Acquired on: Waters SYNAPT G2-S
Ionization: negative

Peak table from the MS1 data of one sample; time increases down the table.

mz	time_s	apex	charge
704.786	131	4.0e2	-
601.817	131	4.0e2	-
497.818	132	9.0e2	-
544.823	132	8.6e2	-
344.935	132	7.2e2	-
662.835	132	6.8e2	-
724.807	132	5.7e2	-
399.833	132	5.4e2	-
614.820	132	5.2e2	-
426.861	132	4.0e2	-
618.828	134	1.1e3	-
113.989	134	8.3e2	-
335.033	134	6.8e2	-
362.851	134	5.1e2	-
716.826	134	4.1e2	-
858.800	135	8.0e2	-
594.841	135	6.5e2	-
611.809	135	6.3e2	-
232.915	135	4.8e2	-
610.824	135	4.8e2	-
635.794	135	4.7e2	-
522.913	135	4.7e2	-
638.877	135	4.6e2	-
616.840	135	4.2e2	-
121.030	136	8.6e2	-
290.892	136	5.5e2	-
482.852	136	5.3e2	-
386.871	136	4.7e2	-
261.029	136	4.2e2	-
160.923	136	4.0e2	-
592.872	137	1.4e3	-
596.845	137	1.3e3	1
489.800	137	9.6e2	-
260.917	137	5.9e2	-
245.877	137	4.5e2	-
527.817	137	4.4e2	-
564.934	137	4.3e2	-
816.769	137	4.1e2	-
670.813	138	1.0e3	-
838.755	138	5.3e2	-
